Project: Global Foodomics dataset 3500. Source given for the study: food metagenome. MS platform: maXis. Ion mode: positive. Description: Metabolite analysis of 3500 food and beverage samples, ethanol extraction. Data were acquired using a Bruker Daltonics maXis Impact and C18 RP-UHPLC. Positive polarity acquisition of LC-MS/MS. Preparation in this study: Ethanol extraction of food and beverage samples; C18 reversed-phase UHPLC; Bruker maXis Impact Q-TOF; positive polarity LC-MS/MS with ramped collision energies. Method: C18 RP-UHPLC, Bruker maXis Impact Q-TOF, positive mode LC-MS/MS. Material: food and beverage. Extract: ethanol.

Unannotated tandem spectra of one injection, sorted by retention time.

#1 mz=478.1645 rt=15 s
140.0677 10
185.0416 17
203.0524 40
365.1053 100
366.1087 14

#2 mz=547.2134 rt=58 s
144.0797 4
146.0606 11
188.0703 100
189.0740 17
205.0963 25
229.1561 6
343.1004 6

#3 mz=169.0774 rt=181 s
80.0506 5
110.0589 6
115.0532 15
134.0896 5
142.0649 15
149.1076 11
169.0750 100

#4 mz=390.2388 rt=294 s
114.0658 100
137.0591 41
390.2406 23

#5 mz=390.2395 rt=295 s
114.0657 100
137.0600 30
390.2401 22

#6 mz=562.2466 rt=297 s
135.1176 14
201.0051 15
203.0223 10
219.0164 15
237.0271 27
261.0261 30
279.0380 100
321.0480 21
335.0641 10
393.0690 22
405.0701 22
467.1085 30
489.2486 12
562.2400 12

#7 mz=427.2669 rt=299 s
312.1195 4
367.1736 4
424.2872 8
425.2490 10
427.2675 100

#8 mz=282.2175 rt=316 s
95.0863 6
114.0665 9
140.1423 5
179.1559 36
180.0805 4
180.1551 4
182.0960 17
222.1969 8
250.1919 100
251.1948 10
252.1983 4
264.2027 6
282.2142 6

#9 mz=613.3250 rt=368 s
137.0593 100
138.0624 9
182.1540 7
286.1423 5
306.2064 18
308.1252 53
309.1284 11
328.1878 15
329.1892 4

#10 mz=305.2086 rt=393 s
115.0562 5
117.0696 23
137.0604 29
143.0469 5
145.0644 100
146.0671 10
157.0641 4
162.0678 30
163.0726 6
175.0743 9
177.0907 93
178.0929 11
189.0887 4
305.2072 4

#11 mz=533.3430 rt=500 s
135.0006 5
531.3248 13
533.3461 100

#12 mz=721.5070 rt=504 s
184.0728 15
365.1059 4
718.4669 4
719.4668 4
721.5081 100

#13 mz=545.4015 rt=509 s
184.0711 1
229.1416 1
319.2235 1
375.2524 1
545.4028 100

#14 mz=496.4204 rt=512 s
89.0607 54
133.0864 100
177.1135 26
184.0715 31
195.1237 19
283.1751 44
494.5669 56

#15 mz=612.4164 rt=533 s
365.1077 9
447.2929 6
612.4150 100

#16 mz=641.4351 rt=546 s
365.1068 10
389.2547 4
505.3226 4
639.4333 5
641.4351 100

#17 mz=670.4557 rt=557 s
157.1040 5
365.1018 8
505.3285 4
622.0298 14
623.0349 8
670.4543 100

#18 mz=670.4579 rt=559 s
365.1060 12
389.2601 7
531.3707 6
622.0303 13
670.4550 100

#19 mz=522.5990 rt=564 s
184.0709 11
365.1051 11
522.5967 100

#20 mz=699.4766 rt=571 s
117.0896 4
157.1030 3
184.0732 3
186.1235 4
233.1777 3
365.1075 6
389.2472 2
447.2857 5
505.3275 4
563.3712 2
621.4116 3
699.4788 100

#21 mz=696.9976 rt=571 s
175.1337 34
365.1041 100
447.2971 55
505.3431 35
621.4139 43
693.4438 32
694.4639 36

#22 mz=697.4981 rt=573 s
175.1369 35
244.1647 45
365.1086 100
389.2717 32
447.2888 58
505.3400 48

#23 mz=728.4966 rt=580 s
117.0897 6
175.1314 5
184.0682 13
307.3013 5
337.2701 4
339.2892 14
365.1020 8
366.1039 4
389.2533 4
447.2958 4
505.3344 4
621.4194 4
679.4654 3
728.4968 100

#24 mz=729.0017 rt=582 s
117.0901 3
157.1015 2
157.1240 2
184.0710 9
331.2129 3
337.2724 2
339.2918 8
365.1049 7
389.2470 3
447.2957 5
505.3294 7
563.3746 4
621.4301 4
728.9983 100

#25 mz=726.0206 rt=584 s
117.0899 80
157.1222 66
177.1182 44
184.0758 80
215.1406 53
337.1020 66
339.2897 67
365.1042 100
366.1175 50
389.2501 50
447.2968 96
505.3370 57
561.3579 41
563.3442 41

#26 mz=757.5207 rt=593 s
184.0725 76
185.0768 4
365.1031 4
389.2494 3
447.2950 6
505.3340 4
757.5176 100

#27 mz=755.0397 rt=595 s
117.0928 9
184.0742 100
215.1452 7
233.1761 8
244.1661 8
365.1033 11
389.2514 18
447.2915 18
505.3380 15
563.3751 11
621.4133 13
622.4305 8
679.4557 10
737.5063 9

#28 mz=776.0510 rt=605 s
117.0905 8
157.1063 6
175.1344 7
184.0732 100
185.0730 5
186.1247 4
365.1083 4
389.2523 10
447.2957 12
505.3306 10
563.3787 6
621.4169 6
679.4622 4
737.5066 4

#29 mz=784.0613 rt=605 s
184.0731 100

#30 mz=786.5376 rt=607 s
184.0733 100
185.0773 5
786.5390 71

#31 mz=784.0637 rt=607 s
184.0730 100
389.2486 6
391.3213 4
447.2925 5
505.3359 5
563.3768 5
621.4153 5

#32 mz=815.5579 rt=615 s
184.0728 99
185.0756 6
505.3341 4
679.4561 5
815.5587 100

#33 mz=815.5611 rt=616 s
117.0911 3
184.0726 36
185.0767 3
186.1235 4
365.1054 3
389.2480 4
447.2913 4
505.3343 5
563.3812 5
621.4172 3
631.5671 2
679.4601 2
737.5060 2
815.5587 100

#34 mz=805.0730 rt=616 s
117.0900 17
157.1032 8
175.1322 10
184.0738 100
185.0799 7
186.1245 7
365.1073 8
389.2509 14
447.2956 14
505.3352 11
563.3760 12
621.4238 7
679.4586 10
737.5038 11

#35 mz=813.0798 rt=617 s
184.0727 100
185.0766 5
365.1090 5
389.2485 9
447.2949 11
505.3385 9
563.3788 8
621.4136 10
628.5316 5
679.4554 9
737.4977 6
751.5280 5
795.5467 5
810.5916 8

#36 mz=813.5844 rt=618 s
117.0915 10
184.0730 100
185.0772 10
186.1231 11
389.2520 11
447.2919 23
505.3357 16
506.3402 6
563.3749 15
621.4189 11
679.4647 11
737.5028 9
795.5439 8
810.5963 8

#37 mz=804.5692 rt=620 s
115.0746 11
117.0913 26
175.1323 22
184.0725 100
185.0755 11
186.1238 12
389.2496 21
447.2936 27
505.3339 27
563.3748 25
621.4196 16
679.4598 17
737.5018 12
795.5456 9

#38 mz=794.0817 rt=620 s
99.0813 10
108.0854 18
115.0761 9
117.0920 24
137.1064 13
157.1244 9
175.1320 10
184.0739 100
185.0772 18
186.0790 9
233.1738 8
365.1044 16
605.5500 9
606.5583 8

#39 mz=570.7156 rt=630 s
380.2523 4
447.2976 5
563.3729 4
570.7171 100

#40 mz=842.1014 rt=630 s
117.0908 59
175.1343 55
186.1228 47
215.1457 38
233.1752 45
365.1093 54
389.2532 73
447.2943 100
505.3372 86
563.3782 98
621.4185 82
679.4550 47
737.5034 62
738.5071 38

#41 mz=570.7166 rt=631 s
365.0977 4
447.2935 4
505.3434 4
563.3857 3
564.3847 3
570.7170 100

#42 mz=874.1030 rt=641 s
117.0911 4
175.1338 3
331.2121 3
365.1035 8
389.2522 3
447.2972 3
505.3354 4
563.3793 4
621.4170 4
679.4612 6
737.4985 3
795.5450 3
872.5886 3
874.1040 100

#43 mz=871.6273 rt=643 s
117.0905 38
157.1151 37
175.1321 30
186.1255 38
365.1048 100
389.2502 43
447.2950 70
505.3351 64
563.3747 73
621.4195 59
679.4596 64
680.4622 30
737.5041 40
795.5398 34

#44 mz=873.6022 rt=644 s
117.0895 3
157.1201 2
175.1340 3
365.1058 5
389.2502 3
447.2931 4
505.3359 4
563.3779 5
621.4186 4
679.4631 4
737.5028 3
795.5423 2
853.5920 2
873.6016 100

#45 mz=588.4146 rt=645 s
117.0908 30
175.1316 23
201.0379 27
233.1805 24
365.1044 100
380.2474 28
389.2523 49
409.2690 69
447.2922 72
467.3063 23
505.3337 87
558.0193 72
563.3783 41
586.0485 42

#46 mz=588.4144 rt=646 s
185.0405 20
351.2227 21
365.1040 100
366.1003 18
380.2577 19
389.2515 26
393.9658 18
438.2905 21
447.2932 49
467.3106 24
505.3365 32
558.0182 51
563.3818 37
586.0194 20

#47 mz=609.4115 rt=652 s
59.0515 2
117.0933 2
203.0560 2
365.1067 4
380.2462 2
389.2511 3
409.2708 6
447.2957 5
448.3015 2
467.8055 3
563.3715 4
607.5257 4
609.4113 100

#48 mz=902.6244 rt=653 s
117.0898 3
157.1246 2
175.1341 3
186.1221 4
365.1085 2
389.2458 3
447.2926 5
505.3338 3
563.3767 4
621.4190 4
679.4635 5
737.5035 4
795.5452 3
902.6219 100

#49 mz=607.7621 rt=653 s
117.0908 33
186.1220 33
313.2007 35
351.2219 39
365.1016 63
380.2401 31
389.2491 77
409.2588 57
438.2851 32
447.2938 100
467.3057 39
467.8077 33
505.3315 35
605.4160 42

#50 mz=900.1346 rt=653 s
99.0794 31
117.0921 71
186.1228 49
206.1387 33
215.1667 31
389.2501 33
447.2906 71
505.3333 84
563.3762 99
621.4172 100
679.4669 73
737.5061 84
795.5471 69
853.5818 45

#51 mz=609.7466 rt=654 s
175.1317 2
233.1759 2
313.1966 1
365.1049 2
380.2513 2
389.2558 2
409.2675 2
429.2862 2
438.2902 2
447.2950 3
448.2911 2
496.3285 2
563.3756 3
609.7467 100

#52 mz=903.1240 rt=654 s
117.0901 2
175.1333 2
233.1752 2
389.2517 2
447.2949 4
505.3345 4
563.3807 4
621.4178 3
679.4608 3
737.5029 3
738.5097 2
795.5453 3
901.6062 2
903.1234 100

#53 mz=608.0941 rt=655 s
117.0901 22
175.1312 22
186.1211 32
365.1076 50
380.2531 29
389.2496 79
409.2628 36
429.2843 31
438.2868 35
438.7903 21
447.2950 100
467.3088 20
505.3334 64
563.3763 55

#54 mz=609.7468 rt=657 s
117.0911 1
351.2231 1
371.2407 2
380.2452 2
389.2520 4
409.2639 2
438.2846 2
438.7879 1
447.2932 4
496.3294 2
505.3361 3
506.3402 1
563.3777 2
609.7454 100

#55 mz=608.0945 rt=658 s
117.0904 38
313.2021 42
351.2249 57
380.2475 70
389.2521 96
409.2686 66
438.2873 74
447.2938 100
448.3004 47
467.3089 37
496.3304 39
505.3363 83
506.3381 43
563.3782 97

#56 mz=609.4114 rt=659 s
117.0898 2
313.1997 1
351.2285 1
371.2395 1
380.2456 2
389.2494 2
409.2668 2
438.2886 2
447.2929 4
467.3054 2
496.3264 2
505.3332 3
563.3745 3
609.4130 100

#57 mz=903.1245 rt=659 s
117.0895 3
175.1338 2
186.1248 2
215.1448 1
389.2505 2
447.2927 3
505.3356 3
563.3774 3
621.4189 3
679.4550 4
737.4983 4
795.5422 2
853.5862 2
903.1237 100

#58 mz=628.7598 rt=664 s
175.1285 2
365.1020 7
371.2397 3
380.2603 2
389.2464 3
409.2654 4
438.2945 2
447.2951 5
467.3020 2
496.3238 3
505.3295 2
563.3816 2
621.4271 3
628.7600 100

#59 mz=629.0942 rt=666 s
331.2142 3
351.2271 3
365.1040 5
380.2421 3
389.2513 4
409.2740 2
409.7729 2
438.2894 3
447.2914 3
496.3322 2
505.3355 3
563.3810 3
621.4160 3
629.0940 100

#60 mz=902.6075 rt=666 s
99.0809 6
157.1215 4
186.1265 4
365.1053 11
417.2445 9
447.2932 5
475.2899 6
533.3270 7
649.4071 8
707.4612 4
765.4980 8
899.6108 4
900.6168 4
902.6045 100

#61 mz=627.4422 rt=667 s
175.1328 33
186.1237 27
380.2454 35
389.2544 41
409.2672 35
409.7733 24
438.2881 46
447.2969 50
467.3104 38
505.3284 37
554.8784 24
563.3719 63
621.4174 72
624.0339 100

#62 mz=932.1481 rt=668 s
117.0921 2
186.1227 2
233.1745 2
365.1065 4
447.2906 2
505.3349 3
563.3785 4
621.4207 4
679.4613 3
680.4595 2
737.4991 2
795.5397 2
911.6258 2
932.1448 100

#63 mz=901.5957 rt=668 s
87.0442 5
99.0813 4
365.1021 7
475.2841 4
533.3293 9
649.4255 6
707.4655 5
708.4648 4
765.4883 4
901.6001 100

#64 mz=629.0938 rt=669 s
117.0906 1
331.2086 2
365.1084 1
380.2466 2
389.2509 2
409.2656 3
438.2859 2
447.2959 3
467.3090 2
496.3297 2
505.3340 3
563.3799 2
621.4202 3
629.0941 100

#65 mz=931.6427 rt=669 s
117.0921 3
157.1226 2
175.1335 2
186.1248 3
365.1028 3
389.2472 3
447.2945 4
505.3337 4
563.3770 4
621.4165 4
679.4622 3
737.5047 3
795.5427 2
931.6428 100

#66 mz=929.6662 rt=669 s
117.0896 51
175.1329 65
186.1228 41
244.1672 37
389.2509 51
447.2890 64
505.3340 75
563.3796 57
564.3788 44
621.4191 100
679.4573 79
737.4999 60
795.5477 78
853.5818 46

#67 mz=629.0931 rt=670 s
186.1241 1
371.2409 1
380.2455 2
389.2514 3
409.2648 3
438.2875 2
438.7890 1
447.2944 4
467.3126 2
496.3238 2
505.3340 3
563.3770 2
621.4191 3
629.0942 100

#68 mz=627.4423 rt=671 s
186.1255 39
351.2255 32
380.2451 31
389.2495 61
409.2688 65
438.2860 61
447.2924 100
467.3126 33
496.3248 30
505.3351 59
563.3768 75
621.4151 60
622.4218 30
624.0352 49

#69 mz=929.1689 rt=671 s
117.0912 78
175.1312 63
186.1235 55
215.1452 58
365.1053 60
389.2498 68
447.2948 71
505.3343 84
563.3802 99
621.4176 76
679.4604 99
737.5000 100
795.5493 66
853.5815 58

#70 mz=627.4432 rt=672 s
313.1988 35
351.2283 33
371.2373 36
380.2519 38
389.2516 77
409.2676 82
438.2875 55
447.2924 89
467.3098 72
496.3303 50
505.3367 100
563.3795 79
621.4179 72
624.0336 69

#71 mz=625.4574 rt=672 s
477.9899 4
540.0037 10
622.0284 100
623.0323 23

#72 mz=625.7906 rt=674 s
380.2466 8
389.2499 12
438.2886 10
447.2939 13
467.3080 10
505.3348 13
525.3521 8
540.0014 11
541.0113 9
563.3811 7
621.4190 10
622.0281 63
623.0314 100
624.0359 17

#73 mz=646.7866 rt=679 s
117.0919 40
175.1329 41
365.1068 100
380.2451 53
389.2557 44
409.2628 73
438.2857 64
438.7952 45
447.2995 71
467.3053 43
496.3287 39
505.3312 56
563.3783 41
621.4188 58

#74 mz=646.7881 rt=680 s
157.1033 47
365.1050 89
380.2428 59
389.2530 84
409.2613 84
438.2880 85
447.2886 98
467.3113 71
496.3323 59
496.8327 52
505.3319 95
525.3524 47
563.3754 100
621.4163 97

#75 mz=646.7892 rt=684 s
117.0902 28
342.2191 28
380.2454 64
389.2458 34
409.2663 62
409.7679 30
438.2880 48
438.7914 34
447.2945 100
467.3128 38
505.3350 53
563.3735 60
621.4193 57
622.4201 28

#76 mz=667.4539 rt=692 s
365.1074 7
380.2461 3
380.7457 3
438.2870 3
447.2947 6
505.3367 3
525.3490 3
621.4189 3
648.1050 7
648.4499 9
648.7744 4
649.1091 6
667.4537 100

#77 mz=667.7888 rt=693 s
117.0919 2
365.1082 6
371.2417 2
380.2464 4
389.2504 3
409.2674 6
438.2909 2
438.7925 2
505.3318 3
525.3575 3
621.4214 5
648.1067 3
648.4385 3
667.7870 100

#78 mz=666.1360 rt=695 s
117.0897 50
175.1325 50
313.2012 47
365.1043 84
380.2452 76
389.2523 88
409.2686 84
438.2870 97
447.2906 100
467.3096 90
467.8099 75
496.3304 56
505.3364 76
563.3775 95

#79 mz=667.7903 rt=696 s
365.1068 2
380.2448 3
389.2509 3
409.2664 2
409.7648 2
438.2881 3
438.7905 2
447.2928 4
467.3062 3
496.3281 3
505.3362 3
563.3743 2
621.4197 2
667.7889 100

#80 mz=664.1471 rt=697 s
117.0899 39
380.2444 63
389.2502 62
409.2694 62
409.7684 44
438.2862 78
438.7856 57
447.2921 100
467.3094 67
467.8125 52
496.3267 53
505.3335 55
563.3698 41
621.4164 57

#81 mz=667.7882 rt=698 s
380.2484 2
389.2519 2
409.2666 3
438.2866 2
438.7884 2
447.2911 2
467.3096 3
496.3286 2
496.8288 2
505.3352 2
554.3710 2
563.3738 2
621.4188 2
667.7880 100

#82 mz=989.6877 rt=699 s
99.0788 3
175.1313 2
186.1249 3
233.1737 2
365.1039 3
447.2914 3
505.3344 2
621.4142 4
679.4633 3
737.5017 3
795.5432 4
987.2003 2
987.7134 3
989.6864 100

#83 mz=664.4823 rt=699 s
186.1243 39
380.2457 58
389.2500 95
409.2674 83
438.2868 77
438.7880 61
447.2933 88
467.3060 81
496.3315 61
505.3328 100
525.3514 44
554.3690 41
563.3742 71
621.4167 78

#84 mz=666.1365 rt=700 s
313.1976 39
380.2453 73
389.2502 75
409.2664 92
438.2862 64
438.7885 52
447.2930 100
467.3090 93
467.8083 41
496.3301 75
505.3365 68
525.3504 57
563.3766 63
621.4185 65

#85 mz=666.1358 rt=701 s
117.0914 49
175.1318 45
371.2405 44
380.2461 52
389.2503 81
409.2671 84
438.2858 100
447.2920 84
467.3087 87
467.8097 42
496.3282 57
505.3354 67
563.3767 60
621.4194 76

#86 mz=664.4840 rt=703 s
117.0914 46
313.1979 39
380.2459 62
389.2522 61
409.2675 74
409.7693 39
438.2895 63
447.2932 100
467.3092 84
467.8118 38
496.3283 49
505.3341 61
563.3778 61
621.4207 74

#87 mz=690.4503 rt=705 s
365.1124 6
667.3668 4
667.4550 82
667.7875 100
668.1245 60
668.4592 29
668.7930 7
686.8030 17
687.1371 24
687.4595 18
687.8010 11

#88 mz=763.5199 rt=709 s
101.0706 100
184.0715 7
365.1048 11
366.1120 5
667.4441 4
667.7902 6
668.1204 5
686.8185 5

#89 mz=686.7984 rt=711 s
117.0909 2
331.2085 2
380.2408 4
409.2671 4
423.2647 2
438.2838 3
447.2880 2
467.3094 3
496.3289 2
563.3740 4
621.4132 2
667.4517 3
679.4648 2
686.7997 100

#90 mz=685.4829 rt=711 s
117.0901 76
157.1218 56
351.2254 57
380.2474 60
409.2637 93
438.2881 84
467.3108 100
496.3296 81
505.3362 67
525.3521 60
563.3756 68
621.4142 75
670.7814 50
679.4585 93

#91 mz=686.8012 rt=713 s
380.2469 2
389.2498 2
409.2694 3
438.2889 2
447.2902 3
467.3065 3
496.3298 3
496.8287 2
505.3336 2
525.3511 2
554.3683 2
621.4205 3
679.4585 3
686.7994 100
